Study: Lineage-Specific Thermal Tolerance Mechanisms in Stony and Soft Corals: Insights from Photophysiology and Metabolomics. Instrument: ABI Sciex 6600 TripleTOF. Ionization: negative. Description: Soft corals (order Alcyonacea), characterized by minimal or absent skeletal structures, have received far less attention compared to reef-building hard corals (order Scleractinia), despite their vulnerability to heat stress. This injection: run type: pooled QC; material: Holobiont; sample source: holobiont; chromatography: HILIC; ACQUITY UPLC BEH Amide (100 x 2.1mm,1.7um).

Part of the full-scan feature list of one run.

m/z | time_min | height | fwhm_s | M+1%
195.811 | 4.96 | 4.1e6 | 5 | -
199.805 | 4.96 | 2.5e6 | 5 | -
192.051 | 4.96 | 2.0e6 | 5 | -
233.114 | 4.96 | 1.1e6 | 4 | -
167.108 | 4.97 | 4.1e6 | 3 | 11
458.083 | 4.97 | 8.9e5 | 4 | -
126.020 | 4.97 | 8.0e5 | 26 | -
164.035 | 4.97 | 6.1e5 | 52 | -
367.105 | 4.98 | 5.5e6 | 9 | 16
211.098 | 4.98 | 5.1e6 | 3 | 13
174.041 | 4.98 | 3.6e6 | 10 | 10
374.992 | 4.98 | 3.0e6 | 23 | -
191.067 | 4.98 | 2.8e6 | 10 | -
299.006 | 4.98 | 1.6e6 | 23 | -
116.035 | 4.98 | 9.4e5 | 15 | -
313.114 | 4.98 | 8.5e5 | 8 | -
215.129 | 4.98 | 6.8e5 | 4 | -
184.062 | 5.00 | 4.3e6 | 3 | -
138.020 | 5.00 | 4.0e6 | 4 | -
111.009 | 5.00 | 2.6e6 | 4 | -
130.051 | 5.00 | 2.5e6 | 18 | -
94.030 | 5.00 | 1.7e6 | 5 | -
156.030 | 5.00 | 1.1e6 | 13 | -
303.156 | 5.00 | 8.2e5 | 4 | -
99.020 | 5.01 | 1.1e7 | 18 | -
366.109 | 5.01 | 1.4e6 | 9 | -
460.045 | 5.01 | 1.3e6 | 6 | -
142.051 | 5.01 | 1.3e6 | 24 | -
179.056 | 5.01 | 9.7e5 | 10 | -
384.059 | 5.01 | 6.5e5 | 5 | -
87.009 | 5.02 | 3.0e6 | 41 | -
302.056 | 5.02 | 2.2e6 | 5 | -
286.078 | 5.02 | 2.2e6 | 5 | 21
124.052 | 5.02 | 2.1e6 | 122 | -
198.045 | 5.02 | 2.0e6 | 3 | -
101.024 | 5.02 | 1.9e6 | 30 | -
176.057 | 5.02 | 1.7e6 | 4 | -
444.068 | 5.02 | 1.1e6 | 6 | 32
243.992 | 5.02 | 1.0e6 | 8 | -
136.991 | 5.02 | 1.0e6 | 4 | -
324.130 | 5.02 | 7.0e5 | 4 | -
80.965 | 5.02 | 6.9e5 | 3 | -
294.120 | 5.03 | 7.9e6 | 3 | 14
667.140 | 5.03 | 3.4e6 | 3 | 26
199.805 | 5.03 | 2.3e6 | 5 | -
113.024 | 5.03 | 1.1e6 | 15 | -
482.169 | 5.03 | 8.2e5 | 3 | -
253.093 | 5.04 | 7.2e6 | 7 | 11
330.096 | 5.04 | 2.8e6 | 3 | -
441.142 | 5.04 | 2.5e6 | 4 | 18
215.033 | 5.04 | 2.3e6 | 6 | -
289.070 | 5.04 | 1.3e6 | 4 | -
325.098 | 5.04 | 1.1e6 | 3 | -
357.115 | 5.04 | 9.5e5 | 4 | -
332.093 | 5.04 | 8.8e5 | 3 | -
217.030 | 5.04 | 7.7e5 | 5 | -
116.072 | 5.04 | 6.4e5 | 10 | -
440.146 | 5.04 | 6.2e5 | 4 | -
79.030 | 5.05 | 4.6e6 | 27 | -
301.177 | 5.08 | 2.1e6 | 4 | -
227.140 | 5.08 | 8.6e5 | 5 | -
140.035 | 5.09 | 1.7e6 | 5 | -
162.041 | 5.10 | 3.1e6 | 3 | -
359.015 | 5.10 | 2.9e6 | 22 | 27
224.033 | 5.10 | 1.0e6 | 7 | -
419.156 | 5.11 | 7.8e5 | 5 | -
133.992 | 5.11 | 7.6e5 | 3 | -
195.811 | 5.12 | 3.0e6 | 4 | -
236.068 | 5.13 | 8.8e5 | 3 | -
91.030 | 5.14 | 8.0e6 | 11 | -
270.085 | 5.15 | 7.2e5 | 9 | -
102.056 | 5.15 | 6.7e5 | 4 | -
181.072 | 5.16 | 5.0e6 | 7 | 6
157.098 | 5.16 | 1.7e6 | 5 | -
369.121 | 5.16 | 9.2e5 | 4 | -
163.061 | 5.16 | 9.0e5 | 17 | -
488.088 | 5.16 | 7.3e5 | 5 | -
371.137 | 5.16 | 6.7e5 | 5 | -
127.051 | 5.18 | 4.3e6 | 4 | -
330.099 | 5.18 | 3.3e6 | 4 | 12
254.112 | 5.18 | 2.4e6 | 5 | 11
367.207 | 5.18 | 2.1e6 | 3 | -
314.121 | 5.18 | 1.8e6 | 4 | 21
99.009 | 5.18 | 1.0e6 | 4 | -
472.110 | 5.18 | 1.0e6 | 4 | 28
412.102 | 5.18 | 7.7e5 | 4 | -
443.194 | 5.18 | 6.8e5 | 3 | -
396.124 | 5.18 | 6.7e5 | 4 | -
315.039 | 5.19 | 1.5e6 | 4 | -
331.071 | 5.20 | 8.9e6 | 3 | 11
195.811 | 5.20 | 2.7e6 | 7 | -
182.032 | 5.20 | 7.2e5 | 3 | -
168.981 | 5.21 | 8.3e5 | 4 | -
341.999 | 5.22 | 6.6e5 | 22 | -
343.037 | 5.23 | 8.0e5 | 21 | -
176.057 | 5.23 | 6.1e5 | 5 | -
199.805 | 5.24 | 1.6e6 | 10 | -
172.958 | 5.24 | 1.4e6 | 10 | -
236.990 | 5.24 | 1.1e6 | 25 | -
195.906 | 5.24 | 1.0e6 | 7 | -
199.098 | 5.25 | 1.7e6 | 3 | -
134.895 | 5.25 | 1.0e6 | 12 | -
117.929 | 5.25 | 8.6e5 | 19 | -
155.108 | 5.25 | 7.7e5 | 3 | -
116.929 | 5.26 | 8.1e6 | 10 | -
194.906 | 5.26 | 6.3e6 | 6 | -
159.041 | 5.26 | 3.7e6 | 5 | 5
141.031 | 5.26 | 1.5e6 | 6 | -
441.018 | 5.26 | 7.2e5 | 18 | -
87.020 | 5.27 | 5.9e6 | 7 | -
174.043 | 5.27 | 6.1e5 | 22 | -
144.030 | 5.29 | 2.6e6 | 5 | -
154.966 | 5.29 | 1.7e6 | 4 | -
111.009 | 5.29 | 1.6e6 | 5 | -
456.996 | 5.29 | 6.9e5 | 20 | -
170.046 | 5.30 | 1.8e6 | 5 | -
138.020 | 5.30 | 1.0e6 | 4 | -
341.067 | 5.30 | 6.1e5 | 3 | -
222.044 | 5.31 | 1.6e6 | 3 | -
183.078 | 5.31 | 1.0e6 | 4 | -
87.020 | 5.32 | 5.9e6 | 3 | -
228.088 | 5.32 | 4.1e6 | 4 | 12
256.094 | 5.32 | 3.0e6 | 3 | -
102.020 | 5.32 | 2.0e6 | 4 | -
204.051 | 5.32 | 1.7e6 | 4 | -
196.062 | 5.32 | 8.6e5 | 6 | -
272.078 | 5.32 | 6.7e5 | 5 | -
91.030 | 5.33 | 7.2e6 | 9 | -
407.000 | 5.33 | 2.9e6 | 5 | 11
99.009 | 5.33 | 1.2e6 | 13 | -
163.025 | 5.33 | 1.1e6 | 35 | -
217.083 | 5.33 | 8.6e5 | 4 | -
105.019 | 5.33 | 7.8e5 | 22 | -
122.976 | 5.34 | 2.2e6 | 3 | -
121.030 | 5.34 | 1.3e6 | 26 | -
265.094 | 5.34 | 1.1e6 | 3 | -
311.123 | 5.34 | 1.1e6 | 7 | 19
229.108 | 5.34 | 1.0e6 | 3 | -
268.094 | 5.34 | 6.1e5 | 3 | -
295.119 | 5.35 | 8.0e6 | 4 | 15
289.070 | 5.35 | 6.0e6 | 4 | 11
226.057 | 5.35 | 5.2e6 | 11 | 13
398.167 | 5.35 | 5.0e6 | 4 | 16
243.992 | 5.35 | 4.5e6 | 8 | 10
251.129 | 5.35 | 4.4e6 | 4 | 12
311.110 | 5.35 | 3.5e6 | 5 | 24
231.099 | 5.35 | 2.7e6 | 3 | -
101.024 | 5.35 | 2.1e6 | 19 | -
327.087 | 5.35 | 1.3e6 | 6 | -
103.004 | 5.35 | 1.3e6 | 13 | -
515.179 | 5.35 | 1.1e6 | 3 | -
316.089 | 5.35 | 9.5e5 | 3 | -
220.046 | 5.35 | 7.5e5 | 9 | -
296.099 | 5.35 | 7.1e5 | 3 | -
242.035 | 5.36 | 4.9e6 | 9 | -
205.000 | 5.36 | 2.2e6 | 38 | -
302.056 | 5.36 | 2.1e6 | 9 | 13
313.115 | 5.36 | 1.6e6 | 5 | -
242.043 | 5.36 | 1.6e6 | 3 | -
477.173 | 5.36 | 1.4e6 | 3 | -
387.109 | 5.36 | 1.1e6 | 6 | -
469.114 | 5.36 | 8.1e5 | 6 | -
384.059 | 5.36 | 7.8e5 | 11 | -
226.156 | 5.36 | 6.8e5 | 5 | -
415.095 | 5.36 | 6.7e5 | 7 | -
99.020 | 5.37 | 1.1e7 | 9 | -
79.030 | 5.37 | 4.5e6 | 28 | -
165.019 | 5.37 | 2.2e6 | 27 | -
145.014 | 5.37 | 2.2e6 | 8 | -
409.077 | 5.37 | 1.0e6 | 7 | 29
308.061 | 5.37 | 7.1e5 | 11 | -
87.020 | 5.39 | 5.9e6 | 32 | -
491.079 | 5.39 | 6.8e5 | 10 | -
243.008 | 5.40 | 9.4e5 | 4 | -
246.062 | 5.41 | 1.3e7 | 3 | 10
257.060 | 5.41 | 1.5e6 | 3 | -
202.072 | 5.41 | 8.7e5 | 3 | -
138.042 | 5.42 | 1.2e7 | 3 | 5
112.015 | 5.42 | 3.6e6 | 30 | -
452.179 | 5.42 | 9.4e5 | 3 | -
197.808 | 5.43 | 2.0e6 | 4 | -
195.811 | 5.43 | 1.8e6 | 4 | -
400.024 | 5.43 | 7.2e5 | 17 | -
164.022 | 5.43 | 6.7e5 | 4 | -
359.968 | 5.44 | 1.4e6 | 3 | -
113.036 | 5.46 | 2.3e6 | 58 | -
384.046 | 5.46 | 1.3e6 | 17 | -
195.906 | 5.46 | 8.7e5 | 7 | -
368.069 | 5.46 | 6.3e5 | 17 | -
187.098 | 5.50 | 3.2e6 | 3 | -
110.025 | 5.50 | 1.7e6 | 5 | -
99.020 | 5.51 | 1.1e7 | 5 | -
232.046 | 5.51 | 1.2e6 | 3 | -
149.046 | 5.52 | 9.2e6 | 3 | 5
137.987 | 5.52 | 1.0e6 | 3 | -
240.018 | 5.53 | 8.9e5 | 3 | -
259.013 | 5.53 | 7.4e5 | 3 | -
91.030 | 5.55 | 7.2e6 | 9 | -
116.929 | 5.55 | 5.9e6 | 13 | -
194.906 | 5.55 | 5.1e6 | 4 | -
